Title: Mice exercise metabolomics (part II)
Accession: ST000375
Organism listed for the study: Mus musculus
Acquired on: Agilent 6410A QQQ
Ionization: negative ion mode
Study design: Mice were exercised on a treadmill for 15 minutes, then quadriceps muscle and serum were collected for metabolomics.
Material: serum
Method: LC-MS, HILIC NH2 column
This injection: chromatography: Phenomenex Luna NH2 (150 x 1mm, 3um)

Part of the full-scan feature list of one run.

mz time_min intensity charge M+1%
790.540 2.55 1.7e3 1 59
419.012 2.58 1.3e3 - -
580.963 2.58 8.1e2 1 42
530.966 2.62 1.1e3 - -
594.963 2.63 1.7e3 - -
339.036 2.63 8.2e2 - -
544.968 2.65 1.6e3 - -
159.847 2.65 7.5e2 - -
480.968 2.67 1.1e3 - -
257.928 2.67 8.6e2 - -
170.835 2.67 7.6e2 - -
209.936 2.68 1.2e3 - -
331.924 2.68 7.8e2 - -
494.971 2.70 1.2e3 - -
197.809 2.72 2.3e3 - -
312.909 2.72 2.1e3 1 33
180.991 2.72 1.5e3 - -
430.978 2.72 1.1e3 - -
430.973 2.73 1.2e3 - -
265.149 2.73 8.5e2 - -
844.952 2.73 8.3e2 - -
329.922 2.75 7.8e2 - -
332.917 2.77 1.2e3 - -
794.950 2.78 1.4e3 1 25
305.085 2.78 9.1e2 - -
276.933 2.78 8.9e2 - -
744.955 2.80 1.2e3 - -
380.977 2.80 1.1e3 - -
288.911 2.80 1.0e3 - -
394.977 2.82 1.1e3 - -
444.975 2.82 1.1e3 - -
257.925 2.82 1.0e3 - -
281.248 2.82 7.9e2 - -
280.984 2.83 1.5e3 - -
330.974 2.83 1.4e3 - -
286.104 2.83 9.7e2 - -
694.958 2.85 1.6e3 - -
174.957 2.85 9.2e2 - -
199.168 2.87 1.1e3 - -
261.135 2.87 1.0e3 - -
644.960 2.88 1.3e3 - -
177.041 2.88 9.9e2 - -
330.082 2.93 1.0e3 - -
967.996 2.93 7.9e2 - -
594.963 2.95 1.2e3 - -
199.171 2.97 1.2e3 - -
271.159 2.97 7.6e2 - -
341.031 2.98 8.6e2 - -
262.064 3.00 1.0e3 - -
233.926 3.00 8.0e2 - -
198.955 3.00 7.8e2 - -
281.251 3.00 7.4e2 - -
473.282 3.02 1.2e3 - -
225.080 3.02 1.1e3 - -
180.992 3.08 1.3e3 - -
494.969 3.08 1.3e3 - -
209.935 3.08 9.9e2 - -
321.210 3.08 8.2e2 - -
277.051 3.08 7.7e2 - -
430.976 3.10 8.7e2 - -
326.028 3.10 8.5e2 - -
274.053 3.15 1.9e3 - -
316.065 3.15 1.1e3 - -
307.197 3.15 8.1e2 - -
325.021 3.17 1.4e3 - -
331.105 3.17 9.1e2 - -
161.843 3.17 7.5e2 - -
162.840 3.18 1.1e3 - -
365.031 3.20 1.3e3 - -
380.973 3.23 1.0e3 - -
349.204 3.23 7.9e2 - -
250.147 3.28 1.1e3 - -
257.926 3.28 1.0e3 - -
246.055 3.28 7.4e2 - -
339.199 3.30 1.1e3 - -
250.981 3.32 9.2e2 - -
330.977 3.37 1.4e3 - -
345.091 3.38 1.5e3 - -
276.053 3.38 9.0e2 - -
174.957 3.40 9.8e2 - -
276.933 3.40 8.2e2 - -
211.066 3.42 1.1e3 - -
261.133 3.42 1.0e3 - -
339.327 3.45 1.6e3 - -
177.042 3.45 1.3e3 - -
259.923 3.47 9.0e2 - -
344.985 3.48 7.5e2 - -
130.994 3.50 2.1e3 - -
227.204 3.50 1.4e3 - -
380.979 3.50 8.9e2 - -
345.091 3.52 1.8e3 - -
276.053 3.52 8.9e2 - -
271.161 3.52 8.8e2 - -
347.091 3.52 8.1e2 - -
314.907 3.53 1.1e3 - -
234.923 3.53 8.8e2 - -
267.018 3.53 7.8e2 - -
352.857 3.53 7.5e2 - -
285.049 3.53 7.4e2 - -
160.843 3.55 1.1e3 - -
